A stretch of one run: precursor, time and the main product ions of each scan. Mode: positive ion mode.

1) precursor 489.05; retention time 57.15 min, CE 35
375.08 76
401.07 999
429.01 84
430.11 66
470.35 111
471.06 241

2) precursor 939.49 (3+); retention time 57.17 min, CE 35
526.65 549
765.53 831
860.31 756
866.17 899
906.31 883
1007.42 827
1090.74 661
1125.86 999
1353.22 776
1452.09 641

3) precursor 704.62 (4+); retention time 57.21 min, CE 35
535.78 404
590.18 410
641.58 804
686.24 926
732.55 686
768.11 528
824.68 999
857.87 392
874.20 335
890.65 492

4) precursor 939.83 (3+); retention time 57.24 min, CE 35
585.07 782
610.12 482
641.56 534
825.16 610
893.82 723
1007.68 675
1091.22 999
1238.03 595
1352.71 429
1451.81 463

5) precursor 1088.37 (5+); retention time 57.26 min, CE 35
1008.64 546
1052.04 663
1128.92 536
1134.20 546
1140.06 569
1148.94 686
1159.52 999
1160.92 893
1166.93 539
1181.36 816

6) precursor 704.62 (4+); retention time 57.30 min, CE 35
575.86 359
641.77 450
676.77 588
677.70 306
687.04 502
732.67 999
768.22 795
824.85 715
874.34 527
890.67 314

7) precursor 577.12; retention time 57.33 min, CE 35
221.26 314
281.13 333
355.16 475
415.06 263
429.33 264
462.69 341
487.52 570
518.13 264
558.50 449
559.14 999

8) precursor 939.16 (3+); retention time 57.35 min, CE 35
669.59 712
824.79 651
893.16 616
1006.69 752
1170.92 989
1236.65 999
1237.61 570
1282.84 711
1352.74 799
1453.04 601

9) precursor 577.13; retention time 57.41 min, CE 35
220.98 365
281.22 327
355.28 541
371.23 285
462.51 320
463.18 300
487.52 704
517.69 309
558.45 717
559.28 999

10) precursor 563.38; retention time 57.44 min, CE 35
371.40 280
429.40 466
445.34 213
448.98 182
475.17 488
487.53 638
505.34 606
506.31 209
545.22 999
546.28 206

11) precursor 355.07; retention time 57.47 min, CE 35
267.03 999
284.93 163
339.23 43

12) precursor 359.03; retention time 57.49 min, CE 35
268.07 57
269.14 185
270.00 184
271.03 63
287.95 48
327.01 87
340.37 141
341.10 999
359.01 60

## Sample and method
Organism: Homo sapiens
MS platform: Thermo LTQ XL
Treatment: exercise on treadmill
Material: sweat
Fraction: gel slice L
Method: gel loaded with 2ug_Protein
This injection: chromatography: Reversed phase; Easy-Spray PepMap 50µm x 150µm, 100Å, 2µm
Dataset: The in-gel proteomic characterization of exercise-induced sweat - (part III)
